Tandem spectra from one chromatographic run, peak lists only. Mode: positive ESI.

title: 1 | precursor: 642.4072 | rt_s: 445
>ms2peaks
mass = 103.0801 | y = 0.02
mass = 117.0945 | y = 0.04
mass = 131.0739 | y = 0.22
mass = 132.0789 | y = 0.02
mass = 165.0927 | y = 0.18
mass = 166.0996 | y = 0.03
mass = 199.0226 | y = 0.03
mass = 230.1181 | y = 0.02
mass = 259.1395 | y = 0.02
mass = 279.2319 | y = 0.02
mass = 321.2377 | y = 0.02
mass = 346.2643 | y = 0.02
mass = 347.2829 | y = 0.02
mass = 403.2339 | y = 0.02
mass = 429.3768 | y = 0.02
mass = 469.3675 | y = 0.27
mass = 470.3749 | y = 0.05
mass = 606.3992 | y = 0.22
mass = 606.8967 | y = 0.11
mass = 607.4002 | y = 0.08
mass = 639.3755 | y = 0.02
mass = 642.4058 | y = 1.00

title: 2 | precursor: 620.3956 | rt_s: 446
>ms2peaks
mass = 81.0364 | y = 0.02
mass = 89.0639 | y = 0.02
mass = 103.0802 | y = 0.04
mass = 117.0951 | y = 0.02
mass = 131.0732 | y = 0.13
mass = 148.0049 | y = 0.01
mass = 189.1147 | y = 0.02
mass = 195.0054 | y = 0.02
mass = 259.1383 | y = 0.01
mass = 327.1800 | y = 0.01
mass = 371.2327 | y = 0.02
mass = 443.2622 | y = 0.02
mass = 540.0059 | y = 0.02
mass = 584.3860 | y = 0.22
mass = 584.8863 | y = 0.17
mass = 585.3886 | y = 0.08
mass = 585.8907 | y = 0.03
mass = 617.3706 | y = 0.02
mass = 617.4365 | y = 0.02
mass = 618.4054 | y = 0.02
mass = 618.4618 | y = 0.02
mass = 620.3954 | y = 1.00

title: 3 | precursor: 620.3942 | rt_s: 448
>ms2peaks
mass = 99.0844 | y = 0.01
mass = 103.0451 | y = 0.01
mass = 103.0809 | y = 0.01
mass = 117.0960 | y = 0.02
mass = 131.0741 | y = 0.09
mass = 175.1411 | y = 0.01
mass = 189.1178 | y = 0.01
mass = 195.0068 | y = 0.01
mass = 233.1790 | y = 0.02
mass = 255.1617 | y = 0.01
mass = 289.1290 | y = 0.01
mass = 347.1715 | y = 0.01
mass = 353.2050 | y = 0.02
mass = 371.2089 | y = 0.01
mass = 540.0044 | y = 0.02
mass = 558.0217 | y = 0.01
mass = 584.3886 | y = 0.11
mass = 584.8856 | y = 0.09
mass = 585.3835 | y = 0.04
mass = 591.3865 | y = 0.02
mass = 617.4139 | y = 0.01
mass = 620.3962 | y = 1.00

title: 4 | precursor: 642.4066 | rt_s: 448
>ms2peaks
mass = 103.0445 | y = 0.01
mass = 117.0950 | y = 0.03
mass = 131.0745 | y = 0.06
mass = 157.1260 | y = 0.02
mass = 165.0940 | y = 0.09
mass = 175.1359 | y = 0.01
mass = 199.0222 | y = 0.01
mass = 255.1631 | y = 0.02
mass = 331.2108 | y = 0.02
mass = 371.2444 | y = 0.01
mass = 389.2577 | y = 0.01
mass = 469.3640 | y = 0.04
mass = 470.3643 | y = 0.02
mass = 507.2773 | y = 0.01
mass = 565.3152 | y = 0.01
mass = 606.4053 | y = 0.05
mass = 606.8972 | y = 0.04
mass = 607.4033 | y = 0.02
mass = 613.3992 | y = 0.02
mass = 614.4207 | y = 0.02
mass = 639.3522 | y = 0.03
mass = 642.4076 | y = 1.00

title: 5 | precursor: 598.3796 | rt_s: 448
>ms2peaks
mass = 103.0796 | y = 0.01
mass = 117.0948 | y = 0.04
mass = 131.0737 | y = 0.07
mass = 149.1030 | y = 0.01
mass = 175.1364 | y = 0.03
mass = 189.1147 | y = 0.01
mass = 213.1685 | y = 0.01
mass = 233.1759 | y = 0.01
mass = 255.1635 | y = 0.01
mass = 294.1146 | y = 0.01
mass = 369.3627 | y = 0.01
mass = 562.3725 | y = 0.11
mass = 562.8757 | y = 0.06
mass = 563.3731 | y = 0.02
mass = 563.8700 | y = 0.01
mass = 569.3811 | y = 0.02
mass = 595.3993 | y = 0.01
mass = 596.3895 | y = 0.01
mass = 598.3817 | y = 1.00

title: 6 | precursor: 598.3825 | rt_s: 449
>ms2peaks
mass = 99.0865 | y = 0.01
mass = 103.0426 | y = 0.01
mass = 117.0943 | y = 0.03
mass = 123.0466 | y = 0.01
mass = 131.0740 | y = 0.04
mass = 175.1354 | y = 0.03
mass = 233.1778 | y = 0.02
mass = 303.1463 | y = 0.01
mass = 313.1922 | y = 0.01
mass = 361.1859 | y = 0.02
mass = 389.2542 | y = 0.01
mass = 419.2208 | y = 0.01
mass = 457.3300 | y = 0.01
mass = 462.2706 | y = 0.01
mass = 477.2680 | y = 0.01
mass = 562.3715 | y = 0.04
mass = 562.8679 | y = 0.03
mass = 563.3812 | y = 0.01
mass = 569.3760 | y = 0.02
mass = 569.8796 | y = 0.01
mass = 593.3410 | y = 0.01
mass = 598.3820 | y = 1.00

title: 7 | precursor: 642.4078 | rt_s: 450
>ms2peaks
mass = 87.0467 | y = 0.01
mass = 103.0433 | y = 0.02
mass = 117.0957 | y = 0.05
mass = 131.0739 | y = 0.02
mass = 157.1067 | y = 0.02
mass = 165.0927 | y = 0.03
mass = 175.1355 | y = 0.03
mass = 186.1265 | y = 0.01
mass = 233.1790 | y = 0.03
mass = 313.2014 | y = 0.02
mass = 333.1523 | y = 0.02
mass = 389.2441 | y = 0.02
mass = 449.2377 | y = 0.01
mass = 469.3596 | y = 0.02
mass = 565.3179 | y = 0.02
mass = 566.3156 | y = 0.01
mass = 606.3979 | y = 0.02
mass = 606.8907 | y = 0.02
mass = 613.4072 | y = 0.03
mass = 613.9066 | y = 0.01
mass = 639.3401 | y = 0.01
mass = 642.4083 | y = 1.00

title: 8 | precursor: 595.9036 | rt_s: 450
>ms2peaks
mass = 59.0559 | y = 0.26
mass = 103.0427 | y = 0.46
mass = 117.0946 | y = 1.00
mass = 131.0737 | y = 0.40
mass = 136.0448 | y = 0.23
mass = 175.1367 | y = 0.60
mass = 193.0674 | y = 0.29
mass = 233.1767 | y = 0.32
mass = 303.1426 | y = 0.30
mass = 361.1815 | y = 0.27
mass = 389.2506 | y = 0.25
mass = 419.2182 | y = 0.22
mass = 457.3321 | y = 0.52
mass = 462.2685 | y = 0.26
mass = 525.3397 | y = 0.25
mass = 562.3717 | y = 0.92
mass = 562.8702 | y = 0.62
mass = 563.3761 | y = 0.24
mass = 569.3809 | y = 0.64
mass = 569.8834 | y = 0.43
mass = 593.3508 | y = 0.40
mass = 594.2791 | y = 0.22

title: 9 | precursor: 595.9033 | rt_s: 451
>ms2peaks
mass = 87.0487 | y = 0.33
mass = 99.0827 | y = 0.30
mass = 103.0439 | y = 0.52
mass = 117.0951 | y = 1.00
mass = 157.1055 | y = 0.24
mass = 175.1372 | y = 0.77
mass = 233.1780 | y = 0.64
mass = 303.1416 | y = 0.22
mass = 361.1820 | y = 0.55
mass = 419.2243 | y = 0.45
mass = 457.3318 | y = 0.24
mass = 477.2668 | y = 0.49
mass = 525.3412 | y = 0.56
mass = 562.3776 | y = 0.53
mass = 562.8769 | y = 0.32
mass = 569.3752 | y = 0.55
mass = 569.8776 | y = 0.32
mass = 592.3920 | y = 0.31
mass = 592.9058 | y = 0.26
mass = 593.3517 | y = 0.33
mass = 594.2835 | y = 0.40
mass = 594.3553 | y = 0.25

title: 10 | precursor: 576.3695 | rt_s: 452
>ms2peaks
mass = 99.0846 | y = 0.01
mass = 103.0430 | y = 0.03
mass = 117.0953 | y = 0.03
mass = 131.0730 | y = 0.02
mass = 157.1263 | y = 0.01
mass = 175.1392 | y = 0.01
mass = 233.1783 | y = 0.01
mass = 255.1577 | y = 0.01
mass = 276.0642 | y = 0.01
mass = 317.1511 | y = 0.01
mass = 331.2072 | y = 0.01
mass = 375.1984 | y = 0.01
mass = 433.2406 | y = 0.02
mass = 487.3244 | y = 0.01
mass = 491.2847 | y = 0.01
mass = 540.3523 | y = 0.02
mass = 540.8594 | y = 0.01
mass = 541.3651 | y = 0.01
mass = 547.3643 | y = 0.02
mass = 547.8702 | y = 0.01
mass = 549.3271 | y = 0.01
mass = 576.3675 | y = 1.00

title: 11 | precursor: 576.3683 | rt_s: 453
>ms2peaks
mass = 87.0495 | y = 0.01
mass = 99.0871 | y = 0.01
mass = 103.0420 | y = 0.01
mass = 115.0792 | y = 0.01
mass = 117.0951 | y = 0.03
mass = 133.0634 | y = 0.01
mass = 157.1211 | y = 0.01
mass = 175.1345 | y = 0.02
mass = 255.1579 | y = 0.01
mass = 276.0672 | y = 0.04
mass = 295.1172 | y = 0.01
mass = 313.2020 | y = 0.01
mass = 317.1570 | y = 0.01
mass = 375.1987 | y = 0.02
mass = 429.2797 | y = 0.01
mass = 433.2437 | y = 0.02
mass = 491.2797 | y = 0.01
mass = 540.3659 | y = 0.02
mass = 547.3626 | y = 0.03
mass = 547.8656 | y = 0.02
mass = 549.3219 | y = 0.01
mass = 576.3685 | y = 1.00

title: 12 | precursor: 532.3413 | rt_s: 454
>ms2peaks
mass = 117.0559 | y = 0.03
mass = 117.0947 | y = 0.05
mass = 131.0741 | y = 0.06
mass = 175.1353 | y = 0.04
mass = 201.0990 | y = 0.03
mass = 496.3303 | y = 0.50
mass = 496.8324 | y = 0.29
mass = 497.3322 | y = 0.05
mass = 497.8320 | y = 0.03
mass = 532.3420 | y = 1.00

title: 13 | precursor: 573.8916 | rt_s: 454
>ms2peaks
mass = 103.0423 | y = 0.56
mass = 115.0764 | y = 0.20
mass = 117.0951 | y = 1.00
mass = 131.0750 | y = 0.33
mass = 157.1079 | y = 0.27
mass = 157.1268 | y = 0.30
mass = 175.1372 | y = 0.93
mass = 187.0738 | y = 0.20
mass = 233.1744 | y = 0.30
mass = 235.2100 | y = 0.21
mass = 276.0669 | y = 0.43
mass = 313.1975 | y = 0.52
mass = 317.1621 | y = 0.30
mass = 375.2012 | y = 0.52
mass = 389.2559 | y = 0.25
mass = 433.2422 | y = 0.44
mass = 491.2913 | y = 0.23
mass = 540.3627 | y = 0.29
mass = 547.3670 | y = 0.53
mass = 547.8703 | y = 0.31
mass = 549.3303 | y = 0.64
mass = 570.3824 | y = 0.30

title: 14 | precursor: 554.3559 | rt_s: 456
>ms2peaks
mass = 59.0576 | y = 0.01
mass = 99.0833 | y = 0.01
mass = 117.0945 | y = 0.04
mass = 131.0755 | y = 0.02
mass = 175.1374 | y = 0.02
mass = 331.1714 | y = 0.01
mass = 389.2200 | y = 0.02
mass = 389.2592 | y = 0.01
mass = 447.2575 | y = 0.01
mass = 505.2993 | y = 0.02
mass = 518.3557 | y = 0.01
mass = 525.3546 | y = 0.06
mass = 525.8612 | y = 0.02
mass = 545.3762 | y = 0.02
mass = 551.3570 | y = 0.01
mass = 554.3550 | y = 1.00

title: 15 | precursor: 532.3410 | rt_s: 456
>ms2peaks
mass = 103.0792 | y = 0.03
mass = 117.0925 | y = 0.07
mass = 131.0732 | y = 0.08
mass = 175.1370 | y = 0.04
mass = 495.3394 | y = 0.03
mass = 496.3309 | y = 0.39
mass = 496.8333 | y = 0.27
mass = 497.3317 | y = 0.12
mass = 532.3412 | y = 1.00

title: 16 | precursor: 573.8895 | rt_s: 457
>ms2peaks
mass = 89.0649 | y = 0.88
mass = 99.0844 | y = 0.44
mass = 103.0397 | y = 0.65
mass = 117.0955 | y = 0.64
mass = 133.0895 | y = 1.00
mass = 137.1371 | y = 0.46
mass = 175.1388 | y = 0.72
mass = 233.1753 | y = 0.41
mass = 276.0665 | y = 0.52
mass = 313.2005 | y = 0.46
mass = 317.1547 | y = 0.46
mass = 371.2318 | y = 0.45
mass = 375.2000 | y = 0.68
mass = 540.3307 | y = 0.48
mass = 547.3652 | y = 0.56
mass = 547.8631 | y = 0.68
mass = 549.3296 | y = 0.51
mass = 570.3912 | y = 0.62
mass = 570.8747 | y = 0.53

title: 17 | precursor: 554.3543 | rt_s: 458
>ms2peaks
mass = 117.0953 | y = 0.03
mass = 133.1061 | y = 0.01
mass = 175.0967 | y = 0.01
mass = 175.1375 | y = 0.02
mass = 194.1071 | y = 0.01
mass = 273.1768 | y = 0.01
mass = 313.2032 | y = 0.01
mass = 331.1742 | y = 0.02
mass = 331.2105 | y = 0.01
mass = 389.2149 | y = 0.02
mass = 389.2509 | y = 0.01
mass = 390.2185 | y = 0.01
mass = 429.2777 | y = 0.01
mass = 447.2568 | y = 0.02
mass = 448.2618 | y = 0.01
mass = 487.2925 | y = 0.01
mass = 505.2991 | y = 0.01
mass = 525.3515 | y = 0.08
mass = 525.8602 | y = 0.03
mass = 554.3546 | y = 1.00

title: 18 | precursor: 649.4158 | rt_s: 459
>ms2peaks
mass = 103.0802 | y = 0.04
mass = 109.1072 | y = 0.02
mass = 117.0955 | y = 0.05
mass = 131.0734 | y = 0.11
mass = 132.0749 | y = 0.02
mass = 175.1364 | y = 0.02
mass = 233.1759 | y = 0.02
mass = 335.2577 | y = 0.32
mass = 336.2621 | y = 0.06
mass = 405.2044 | y = 0.02
mass = 463.2427 | y = 0.02
mass = 613.4002 | y = 0.11
mass = 613.9051 | y = 0.07
mass = 614.4067 | y = 0.03
mass = 620.4192 | y = 0.02
mass = 647.4355 | y = 0.02
mass = 649.4153 | y = 1.00

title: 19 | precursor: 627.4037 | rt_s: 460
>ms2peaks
mass = 59.0574 | y = 0.02
mass = 87.0488 | y = 0.02
mass = 99.0876 | y = 0.02
mass = 103.0812 | y = 0.02
mass = 117.0947 | y = 0.04
mass = 131.0741 | y = 0.14
mass = 135.1183 | y = 0.02
mass = 175.1330 | y = 0.03
mass = 193.1192 | y = 0.02
mass = 245.2294 | y = 0.02
mass = 263.2373 | y = 0.03
mass = 281.2463 | y = 0.02
mass = 313.1983 | y = 0.02
mass = 313.2736 | y = 0.02
mass = 591.3915 | y = 0.17
mass = 591.8914 | y = 0.07
mass = 592.3884 | y = 0.03
mass = 624.3876 | y = 0.02
mass = 627.4010 | y = 1.00

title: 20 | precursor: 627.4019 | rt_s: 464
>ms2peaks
mass = 87.0477 | y = 0.01
mass = 99.0854 | y = 0.01
mass = 103.0432 | y = 0.02
mass = 115.0779 | y = 0.01
mass = 117.0948 | y = 0.04
mass = 157.1240 | y = 0.01
mass = 175.1366 | y = 0.03
mass = 233.1776 | y = 0.01
mass = 313.1989 | y = 0.01
mass = 317.1776 | y = 0.02
mass = 331.2089 | y = 0.01
mass = 335.1898 | y = 0.02
mass = 361.1841 | y = 0.02
mass = 389.2534 | y = 0.01
mass = 419.2283 | y = 0.02
mass = 477.2639 | y = 0.01
mass = 535.3022 | y = 0.01
mass = 591.3937 | y = 0.01
mass = 593.3521 | y = 0.01
mass = 598.3981 | y = 0.02
mass = 598.9057 | y = 0.01
mass = 627.4019 | y = 1.00

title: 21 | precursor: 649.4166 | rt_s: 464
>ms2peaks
mass = 99.0861 | y = 0.02
mass = 103.0446 | y = 0.02
mass = 117.0940 | y = 0.05
mass = 157.1269 | y = 0.02
mass = 175.1365 | y = 0.04
mass = 233.1748 | y = 0.02
mass = 255.1592 | y = 0.02
mass = 313.1987 | y = 0.02
mass = 335.2571 | y = 0.14
mass = 336.2576 | y = 0.03
mass = 347.1661 | y = 0.02
mass = 389.2545 | y = 0.02
mass = 405.2184 | y = 0.02
mass = 463.2511 | y = 0.02
mass = 471.3845 | y = 0.05
mass = 521.2946 | y = 0.02
mass = 613.4044 | y = 0.02
mass = 620.4121 | y = 0.03
mass = 637.3723 | y = 0.02
mass = 647.4240 | y = 0.03
mass = 647.4762 | y = 0.02
mass = 649.4147 | y = 1.00

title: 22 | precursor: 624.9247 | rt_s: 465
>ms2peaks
mass = 103.0423 | y = 0.44
mass = 108.0896 | y = 0.15
mass = 117.0950 | y = 0.81
mass = 157.1050 | y = 0.19
mass = 157.1262 | y = 0.29
mass = 175.1366 | y = 0.57
mass = 186.1281 | y = 0.11
mass = 233.1781 | y = 0.15
mass = 361.1837 | y = 0.23
mass = 371.2405 | y = 0.19
mass = 389.2492 | y = 0.13
mass = 419.2284 | y = 0.26
mass = 447.2938 | y = 0.13
mass = 477.2651 | y = 0.23
mass = 535.2991 | y = 0.14
mass = 593.3472 | y = 0.27
mass = 594.3549 | y = 0.12
mass = 598.3991 | y = 0.39
mass = 598.9012 | y = 0.22
mass = 621.4173 | y = 0.23
mass = 622.0295 | y = 1.00
mass = 623.0352 | y = 0.23

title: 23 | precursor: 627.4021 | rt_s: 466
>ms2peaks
mass = 103.0409 | y = 0.02
mass = 108.0901 | y = 0.01
mass = 117.0946 | y = 0.03
mass = 157.1094 | y = 0.01
mass = 157.1196 | y = 0.01
mass = 175.1360 | y = 0.03
mass = 233.1774 | y = 0.02
mass = 313.2031 | y = 0.01
mass = 361.1864 | y = 0.02
mass = 389.2506 | y = 0.02
mass = 419.2216 | y = 0.02
mass = 447.2917 | y = 0.01
mass = 477.2676 | y = 0.02
mass = 485.2683 | y = 0.01
mass = 535.3069 | y = 0.02
mass = 591.3943 | y = 0.01
mass = 593.3494 | y = 0.02
mass = 594.3564 | y = 0.01
mass = 598.3962 | y = 0.03
mass = 598.8945 | y = 0.01
mass = 599.4139 | y = 0.01
mass = 627.4017 | y = 1.00

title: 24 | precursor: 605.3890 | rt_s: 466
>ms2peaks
mass = 101.1000 | y = 0.01
mass = 103.0430 | y = 0.01
mass = 117.0958 | y = 0.04
mass = 157.1071 | y = 0.01
mass = 165.0939 | y = 0.07
mass = 175.1357 | y = 0.02
mass = 233.1799 | y = 0.01
mass = 313.2013 | y = 0.01
mass = 317.1562 | y = 0.01
mass = 375.2001 | y = 0.02
mass = 389.2538 | y = 0.01
mass = 431.3887 | y = 0.01
mass = 433.2444 | y = 0.02
mass = 487.3270 | y = 0.01
mass = 491.2794 | y = 0.02
mass = 492.2793 | y = 0.01
mass = 549.3241 | y = 0.01
mass = 576.3881 | y = 0.01
mass = 576.8849 | y = 0.02
mass = 602.3833 | y = 0.01
mass = 603.4029 | y = 0.01
mass = 605.3882 | y = 1.00

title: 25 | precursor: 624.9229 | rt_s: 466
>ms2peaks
mass = 81.0338 | y = 0.11
mass = 103.0427 | y = 0.18
mass = 115.0783 | y = 0.10
mass = 117.0947 | y = 0.56
mass = 118.0981 | y = 0.12
mass = 157.1055 | y = 0.10
mass = 157.1245 | y = 0.16
mass = 175.1343 | y = 0.31
mass = 233.1807 | y = 0.13
mass = 361.1884 | y = 0.15
mass = 419.2218 | y = 0.18
mass = 477.2675 | y = 0.21
mass = 535.3104 | y = 0.11
mass = 539.9990 | y = 0.18
mass = 593.3513 | y = 0.19
mass = 598.3977 | y = 0.33
mass = 598.8970 | y = 0.20
mass = 621.4143 | y = 0.44
mass = 621.9203 | y = 0.24
mass = 622.0273 | y = 1.00
mass = 623.0240 | y = 0.19
mass = 623.3543 | y = 0.10

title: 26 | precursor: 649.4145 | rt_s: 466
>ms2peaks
mass = 103.0418 | y = 0.04
mass = 117.0939 | y = 0.05
mass = 131.0745 | y = 0.03
mass = 175.1350 | y = 0.04
mass = 233.1785 | y = 0.03
mass = 313.1987 | y = 0.02
mass = 335.2557 | y = 0.27
mass = 336.2571 | y = 0.04
mass = 347.1649 | y = 0.02
mass = 405.1951 | y = 0.02
mass = 447.2957 | y = 0.02
mass = 463.2530 | y = 0.03
mass = 471.3784 | y = 0.11
mass = 472.3890 | y = 0.02
mass = 521.2968 | y = 0.03
mass = 580.3403 | y = 0.02
mass = 620.3979 | y = 0.02
mass = 620.9145 | y = 0.02
mass = 637.3762 | y = 0.02
mass = 647.4237 | y = 0.06
mass = 647.4745 | y = 0.02
mass = 649.4147 | y = 1.00

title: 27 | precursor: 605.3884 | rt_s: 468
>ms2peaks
mass = 87.0480 | y = 0.01
mass = 99.0858 | y = 0.01
mass = 103.0427 | y = 0.02
mass = 117.0941 | y = 0.03
mass = 157.1070 | y = 0.01
mass = 157.1235 | y = 0.01
mass = 165.0943 | y = 0.06
mass = 175.1368 | y = 0.03
mass = 313.2049 | y = 0.01
mass = 317.1584 | y = 0.02
mass = 371.2376 | y = 0.01
mass = 375.2032 | y = 0.02
mass = 433.2392 | y = 0.03
mass = 491.2871 | y = 0.02
mass = 547.3582 | y = 0.01
mass = 549.3187 | y = 0.01
mass = 576.3868 | y = 0.03
mass = 576.8891 | y = 0.02
mass = 577.3867 | y = 0.01
mass = 603.3346 | y = 0.01
mass = 603.4175 | y = 0.01
mass = 605.3898 | y = 1.00

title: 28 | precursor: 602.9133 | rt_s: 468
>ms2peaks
mass = 99.0840 | y = 0.35
mass = 117.0948 | y = 1.00
mass = 165.0943 | y = 0.25
mass = 175.1347 | y = 0.50
mass = 233.1783 | y = 0.26
mass = 255.1630 | y = 0.18
mass = 313.1987 | y = 0.41
mass = 317.1608 | y = 0.32
mass = 331.2128 | y = 0.19
mass = 375.2008 | y = 0.44
mass = 389.2582 | y = 0.29
mass = 431.2168 | y = 0.18
mass = 433.2431 | y = 0.40
mass = 491.2820 | y = 0.53
mass = 547.3544 | y = 0.18
mass = 547.7050 | y = 0.20
mass = 549.3171 | y = 0.56
mass = 576.3958 | y = 0.48
mass = 576.8826 | y = 0.51
mass = 599.4149 | y = 0.36
mass = 599.9014 | y = 0.31
mass = 601.3586 | y = 0.38

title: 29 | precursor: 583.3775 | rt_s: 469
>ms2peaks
mass = 81.0393 | y = 0.01
mass = 99.0847 | y = 0.02
mass = 115.0782 | y = 0.01
mass = 117.0598 | y = 0.01
mass = 117.0947 | y = 0.02
mass = 157.1237 | y = 0.01
mass = 175.1368 | y = 0.02
mass = 313.1609 | y = 0.01
mass = 331.2117 | y = 0.02
mass = 389.2141 | y = 0.01
mass = 389.2497 | y = 0.01
mass = 487.3235 | y = 0.01
mass = 505.2986 | y = 0.01
mass = 505.3355 | y = 0.01
mass = 528.0206 | y = 0.03
mass = 554.3751 | y = 0.05
mass = 554.8597 | y = 0.02
mass = 555.3744 | y = 0.01
mass = 563.3507 | y = 0.02
mass = 580.3422 | y = 0.01
mass = 581.3998 | y = 0.01
mass = 583.3776 | y = 1.00

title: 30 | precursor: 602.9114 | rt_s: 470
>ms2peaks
mass = 103.0431 | y = 0.56
mass = 117.0956 | y = 1.00
mass = 119.0958 | y = 0.33
mass = 175.1364 | y = 0.51
mass = 447.2966 | y = 0.48
mass = 542.6905 | y = 0.36
mass = 543.0224 | y = 0.86
mass = 599.4039 | y = 0.59
mass = 599.9014 | y = 0.85

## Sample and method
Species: Mus musculus
Mass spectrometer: impact
Preparation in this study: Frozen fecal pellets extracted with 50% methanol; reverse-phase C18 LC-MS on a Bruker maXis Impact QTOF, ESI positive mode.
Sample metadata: health: Chagas disease (infected); extract: 50% methanol; infection phase: post; latitude and longitude as deposited: 32.84 N, 117.26 W; treatment: Trypanosoma cruzi infection (CL+Luc); method: LC-MS C18 positive ESI, maXis Impact; material: feces; time: day 10 post-infection
Keywords: Chagas, fecal, Trypanosoma cruzi
